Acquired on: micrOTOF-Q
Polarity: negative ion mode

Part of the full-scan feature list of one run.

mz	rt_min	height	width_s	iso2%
378.916	0.07	9.2e2	5	-
310.930	0.14	1.0e3	3	-
378.915	0.17	9.0e2	3	-
316.946	0.20	1.0e3	4	-
310.931	0.25	1.2e3	7	-
242.943	0.28	1.9e3	18	-
316.948	0.29	1.1e3	11	-
378.918	0.30	8.8e2	3	-
322.942	0.35	1.3e3	3	-
516.902	0.35	1.2e3	2	-
470.906	0.35	1.1e3	3	-
390.924	0.35	1.0e3	2	-
386.941	0.36	4.2e3	2	-
388.939	0.36	2.5e3	2	-
518.896	0.36	1.1e3	2	-
517.899	0.36	8.8e2	2	-
389.937	0.36	8.8e2	2	-
272.959	0.37	2.6e4	3	-
274.958	0.37	8.6e3	3	-
288.937	0.37	7.8e3	3	22
402.917	0.37	4.7e3	2	46
387.941	0.37	2.5e3	2	-
304.918	0.37	1.6e3	2	-
340.947	0.37	9.5e2	2	-
273.961	0.37	8.5e3	3	-
158.979	0.37	4.1e3	4	-
226.967	0.37	3.3e3	2	24
114.989	0.37	1.8e3	3	-
278.917	0.38	1.8e3	1	-
440.881	0.38	1.8e3	1	-
310.927	0.38	9.7e2	2	-
242.941	0.39	3.0e3	2	-
164.935	0.39	1.0e3	1	-
317.055	0.39	1.2e4	2	-
355.089	0.39	1.6e3	3	-
248.897	0.39	1.6e3	2	-
96.960	0.40	1.7e3	2	-
523.038	0.41	1.8e3	2	-
455.095	0.41	1.6e3	3	-
545.013	0.41	9.9e2	2	-
425.070	0.41	1.4e3	3	-
819.163	0.41	1.0e3	3	-
402.997	0.41	9.9e2	2	-
471.077	0.42	5.8e3	3	-
461.047	0.42	3.7e3	3	41
473.160	0.42	9.3e2	2	-
267.072	0.42	3.0e4	11	-
269.077	0.42	1.0e3	11	-
451.014	0.42	9.8e2	3	-
146.044	0.42	9.3e2	2	-
341.109	0.43	7.6e4	12	4
387.115	0.43	5.3e4	6	4
380.087	0.43	2.4e3	5	-
351.034	0.43	1.2e3	3	-
693.152	0.43	1.4e3	3	-
813.202	0.43	1.1e3	2	-
803.181	0.43	9.6e2	3	-
472.081	0.43	8.8e2	4	-
377.086	0.44	4.5e4	6	32
460.164	0.45	9.6e2	4	-
404.105	0.45	1.7e4	3	4
488.164	0.45	3.9e3	6	-
447.136	0.45	9.9e2	3	-
719.209	0.46	8.0e3	6	-
477.143	0.46	3.1e3	4	-
487.177	0.46	1.5e3	5	-
455.101	0.46	1.2e3	2	-
683.231	0.46	9.2e3	11	-
729.238	0.46	3.6e3	11	-
507.161	0.46	8.8e2	5	-
474.148	0.47	1.8e3	5	-
746.232	0.47	8.8e2	2	-
609.192	0.48	2.7e4	8	7
475.131	0.48	1.3e4	11	-
721.208	0.48	3.6e3	6	10
115.004	0.50	4.8e3	6	-
441.077	0.50	3.6e3	6	-
903.281	0.50	2.8e3	5	-
659.176	0.50	1.3e3	7	-
533.138	0.50	9.7e2	5	-
133.014	0.50	1.7e4	12	-
191.020	0.50	3.3e3	6	-
781.202	0.51	8.4e3	6	13
365.039	0.51	6.8e3	5	10
951.318	0.51	5.1e3	6	15
732.218	0.51	4.3e3	4	-
782.204	0.51	2.6e3	5	-
561.155	0.51	1.0e3	3	-
439.076	0.51	3.8e4	6	-
535.153	0.51	3.8e3	7	-
707.163	0.51	1.2e3	5	-
904.286	0.51	1.1e3	5	-
268.075	0.52	3.8e3	10	-
96.960	0.52	2.1e3	6	-
343.116	0.52	1.5e3	4	-
355.093	0.52	8.8e2	4	-
455.102	0.60	1.2e3	4	-
497.112	0.61	1.3e3	4	18
252.964	0.62	1.5e3	2	-
455.095	0.62	1.1e3	2	-
289.017	0.63	4.0e3	3	-
281.087	0.65	3.5e3	3	-
347.023	0.65	2.3e3	3	-
385.135	0.65	9.8e2	3	-
431.136	0.65	9.2e2	9	-
191.020	0.66	1.5e4	3	2
405.029	0.66	2.1e3	2	-
111.010	0.66	1.7e3	2	-
310.977	0.66	1.2e3	3	-
455.104	0.69	9.7e2	3	-
198.075	0.75	9.8e2	6	-
329.087	0.90	2.7e3	5	-
248.960	1.08	1.4e3	35	-
387.115	1.08	1.3e3	6	-
341.109	1.37	1.1e3	19	-
529.116	1.38	1.3e3	5	-
462.130	1.39	1.0e3	7	-
461.130	1.40	4.5e3	7	-
316.947	1.71	9.1e2	23	-
445.133	1.74	1.2e3	7	-
174.956	1.77	1.5e3	56	-
248.960	1.81	1.6e3	48	-
112.986	1.87	1.3e3	34	-
242.943	1.92	1.7e3	66	-
242.943	2.05	1.6e3	4	-
242.941	2.06	1.4e3	2	-
310.931	2.17	1.0e3	18	-
341.108	2.18	9.2e2	26	-
271.070	2.23	9.5e2	7	-
445.134	2.29	3.4e3	5	-
513.124	2.31	9.7e2	5	-
310.933	2.31	8.8e2	2	-
477.164	2.35	9.7e2	4	-
203.082	2.41	3.0e3	6	-
271.070	2.42	1.4e3	4	-
329.088	2.42	9.0e2	6	-
341.112	2.44	9.6e2	3	-
341.108	2.52	1.0e3	9	-
491.142	2.56	2.0e3	5	-
248.960	2.58	1.5e3	35	-
655.265	2.69	1.3e3	4	-
487.144	2.70	2.3e3	5	-
455.153	2.75	1.8e3	2	-
503.142	2.80	1.1e3	4	-
564.123	2.86	2.0e3	5	-
456.159	2.86	1.4e3	4	-
496.134	2.87	6.3e3	5	-
428.146	2.88	2.3e4	4	6
455.156	2.88	4.3e3	5	-
523.143	2.88	1.1e3	6	-
518.113	2.88	9.3e2	5	-
632.108	2.89	8.9e2	6	-
543.135	3.02	4.7e3	9	10
475.146	3.03	2.6e4	9	6
611.122	3.03	1.1e3	10	-
487.145	3.05	3.5e3	9	-
555.136	3.05	1.0e3	2	-
214.073	3.07	5.4e3	6	-
248.959	3.07	8.9e2	3	-
540.140	3.08	1.4e3	7	-
607.128	3.08	1.7e3	7	-
174.954	3.08	9.6e2	3	-
471.150	3.10	2.1e4	7	5
517.157	3.10	1.0e4	7	6
539.139	3.11	4.8e3	8	-
585.146	3.11	1.3e3	7	-
657.282	3.15	1.5e3	14	-
325.092	3.17	2.4e3	7	-
248.962	3.17	1.0e3	4	-
248.960	3.20	1.4e3	17	-
242.943	3.22	1.6e3	19	-
211.017	3.30	1.9e3	5	-
174.956	3.30	1.8e3	17	-
310.933	3.38	1.0e3	13	-
657.280	3.45	9.4e2	9	-
675.116	3.45	1.1e3	7	-
474.159	3.46	1.1e3	5	-
518.161	3.47	1.0e3	6	-
607.128	3.47	3.6e3	7	12
539.139	3.49	1.5e4	6	9
517.155	3.49	3.5e3	5	-
601.111	3.49	1.4e3	6	-
471.150	3.49	9.5e4	5	6
943.320	3.49	3.8e3	3	14
965.304	3.49	2.2e3	5	17
320.072	3.55	1.2e3	5	-
723.256	3.56	1.4e3	5	16
655.266	3.58	7.4e3	6	-
298.093	3.58	4.2e3	5	-
501.162	3.58	2.3e3	5	-
248.957	3.59	1.2e3	5	-
242.944	3.59	9.2e2	5	-
481.145	3.69	1.5e3	5	-
242.943	3.69	1.6e3	6	-
310.931	3.75	8.8e2	20	-
440.204	3.79	2.2e3	4	-
486.209	3.81	3.7e3	4	-
112.986	3.81	1.6e3	20	-
180.973	3.81	1.0e3	7	-
174.956	3.83	1.5e3	20	-
242.943	3.84	1.8e3	51	-
248.960	3.85	1.7e3	22	-
378.919	3.88	8.9e2	11	-
174.956	3.95	1.6e3	5	-
561.150	3.97	1.4e3	4	-
310.927	4.00	1.0e3	5	-
513.161	4.02	4.7e3	3	7
367.104	4.07	2.6e3	3	-
207.012	4.11	3.6e3	5	-
207.010	4.12	3.0e3	6	-
211.018	4.14	1.1e3	5	-
310.931	4.14	1.0e3	23	-
316.948	4.20	1.0e3	2	-
248.961	4.22	1.8e3	30	-
557.153	4.29	1.9e3	4	-
579.137	4.30	9.8e2	3	-
513.161	4.31	2.4e3	4	-
310.932	4.44	9.5e2	9	-
378.917	4.44	9.4e2	15	-
203.064	4.56	2.1e3	3	-
242.941	4.58	1.3e3	2	-
248.959	4.61	1.7e3	3	-
248.961	4.65	1.7e3	17	-
174.956	4.68	1.8e3	55	-
177.021	4.73	1.9e3	4	-
242.943	4.84	1.8e3	16	-
573.259	4.87	1.4e3	3	-
310.931	4.89	1.0e3	11	-
242.944	4.90	1.5e3	8	-
242.942	5.05	1.7e3	20	-
316.948	5.06	1.0e3	44	-
310.931	5.07	1.2e3	36	-
174.956	5.08	1.8e3	21	-
187.098	5.15	1.2e3	4	-
659.263	5.35	1.1e3	3	-
180.974	5.35	9.8e2	2	-
242.945	5.37	1.3e3	3	-
316.948	5.40	1.1e3	4	-
174.955	5.47	1.6e3	3	-
242.944	5.50	1.8e3	32	-
174.956	5.53	1.4e3	7	-
316.947	5.56	9.1e2	3	-
316.949	5.64	1.0e3	8	-
248.961	5.68	1.8e3	48	-
316.947	5.80	1.2e3	6	-
248.961	5.83	1.7e3	21	-
174.957	5.91	1.6e3	37	-
316.946	6.02	9.5e2	9	-
310.932	6.10	9.1e2	14	-
248.961	6.15	1.7e3	8	-
316.950	6.16	1.1e3	20	-
449.088	6.16	9.7e2	3	-
174.954	6.17	1.3e3	4	-
477.089	6.20	1.1e3	4	-
363.094	6.21	3.3e3	4	-
273.125	6.22	6.4e4	3	2
341.112	6.22	8.6e3	4	5
547.259	6.22	4.5e3	3	10
569.243	6.22	2.7e3	3	10
403.083	6.22	1.4e3	4	-
295.107	6.22	3.4e3	4	-
409.098	6.22	1.3e3	5	-
116.073	6.23	8.8e2	2	-
275.132	6.24	1.3e3	1	-
310.934	6.27	1.0e3	3	-
378.918	6.36	8.9e2	22	-
228.160	6.42	2.0e3	3	-
316.948	6.42	1.0e3	15	-
174.958	6.43	1.3e3	3	-
179.106	6.47	1.3e3	1	-
245.080	6.48	2.4e3	3	-
407.077	6.56	1.5e3	4	-
245.080	6.63	5.9e3	4	-
179.108	6.63	5.7e3	3	-
313.067	6.63	2.2e3	4	-
223.098	6.63	1.6e3	3	-
307.051	6.63	1.2e3	3	-
209.119	6.66	1.0e3	2	-
209.117	6.68	9.4e2	2	-
223.098	6.71	1.8e3	3	-
179.107	6.71	5.1e3	3	-
307.050	6.72	1.0e3	3	-
245.080	6.72	5.1e3	4	-
271.062	6.73	1.5e3	4	-
174.956	6.74	1.5e3	38	-
316.948	6.78	1.2e3	17	-
242.943	6.80	1.6e3	7	-
269.045	6.80	1.2e3	3	-
310.930	6.81	9.3e2	8	-
573.108	6.81	9.2e2	4	-
463.068	6.87	1.2e3	3	-
569.077	6.89	1.1e3	2	-
573.610	6.91	1.0e3	4	-
557.112	6.96	1.8e4	4	9
647.082	6.96	1.1e3	4	-
579.093	6.97	2.2e3	4	14
625.099	6.97	1.0e3	4	-
242.944	7.01	1.7e3	14	-
573.108	7.01	1.1e3	5	-
248.958	7.05	1.7e3	3	-
316.947	7.05	1.0e3	10	-
242.943	7.08	1.6e3	8	-
573.609	7.08	1.1e3	3	-
557.111	7.10	1.7e4	4	9
579.095	7.11	2.4e3	4	13
242.176	7.15	1.0e4	3	2
310.164	7.17	1.5e3	3	-
248.961	7.17	1.6e3	34	-
641.093	7.22	9.0e2	4	-
685.061	7.22	9.2e2	5	-
595.090	7.23	1.1e4	4	9
663.079	7.23	2.3e3	4	12
573.108	7.23	6.4e4	4	8
571.090	7.25	9.9e2	10	-
248.961	7.27	1.0e3	3	-
648.087	7.30	1.2e3	4	-
641.067	7.30	9.3e2	4	-
557.112	7.31	6.9e4	3	8
625.100	7.31	5.8e3	4	9
579.095	7.31	4.2e3	4	8
647.084	7.32	3.0e3	4	-
553.079	7.36	2.2e3	4	-
553.084	7.37	2.4e3	3	-
242.943	7.38	1.3e3	7	-
174.957	7.41	1.3e3	10	-
557.111	7.46	3.4e4	4	8
647.083	7.46	1.4e3	4	-
579.095	7.47	2.9e3	4	-
625.100	7.47	2.7e3	4	-
242.941	7.49	1.2e3	4	-
316.949	7.56	1.2e3	14	-
248.962	7.57	1.5e3	3	-
242.944	7.57	1.6e3	13	-
463.105	7.59	1.9e3	3	-
248.960	7.60	1.6e3	23	-
229.146	7.64	1.3e3	4	-
301.124	7.65	9.2e2	2	-
555.096	7.66	2.9e3	4	-
560.116	7.74	1.1e3	4	-
625.100	7.74	9.1e2	5	-
557.112	7.75	7.5e4	5	8
579.095	7.75	9.1e3	5	-
859.165	7.76	2.4e3	7	19
647.084	7.77	2.0e3	5	-
429.076	7.78	1.2e3	5	-
860.168	7.87	1.1e3	5	-
555.096	7.97	1.0e3	5	-
239.059	7.99	1.7e3	4	-
223.029	8.00	1.5e3	4	-
316.948	8.01	1.1e3	19	-
310.931	8.03	1.0e3	25	-
248.961	8.05	2.0e3	22	-
242.944	8.06	1.8e3	20	-
601.137	8.08	1.2e3	3	-
844.172	8.13	3.2e3	11	-
843.168	8.19	5.9e3	11	-
845.176	8.21	1.1e3	10	-
865.148	8.22	1.3e3	11	-
378.918	8.25	9.1e2	9	-
310.932	8.29	1.0e3	6	-
283.112	8.31	1.0e3	4	-
243.160	8.37	3.3e3	3	-
539.102	8.43	1.7e3	3	-
841.152	8.45	9.8e2	4	-
316.948	8.53	1.2e3	26	-
842.665	8.53	9.1e2	3	-
174.956	8.57	1.8e3	32	-
311.183	8.58	1.4e3	2	-
242.944	8.59	1.7e3	22	-
310.931	8.63	9.9e2	18	-
310.932	8.71	9.8e2	39	-
431.172	8.75	1.0e3	3	-
268.037	8.81	2.7e3	4	-
283.061	8.81	1.3e5	4	3
351.048	8.81	4.2e3	4	4
309.170	8.82	1.3e3	4	-
293.176	8.84	4.8e3	3	-
361.163	8.84	1.3e3	3	-
236.104	8.84	9.9e2	2	-
242.944	8.92	1.7e3	38	-
316.948	8.96	1.4e3	22	-
417.319	8.99	1.1e3	4	-
248.961	9.03	2.2e3	51	-
309.172	9.07	1.4e3	4	-
316.949	9.13	1.6e3	11	-
378.918	9.33	1.0e3	20	-
316.948	9.36	1.4e3	48	-
310.932	9.36	9.8e2	3	-
310.931	9.47	1.0e3	13	-
248.959	9.51	2.0e3	3	-
316.946	9.52	1.1e3	3	-
242.944	9.56	1.8e3	22	-
194.083	9.59	1.6e3	2	-
283.138	9.65	1.2e3	5	-
459.201	9.75	1.1e4	3	7
283.138	9.77	1.7e3	4	-
531.281	9.78	1.6e3	4	-
721.372	9.81	2.2e3	3	-
311.186	9.83	2.6e3	4	-
316.945	9.87	9.7e2	3	-
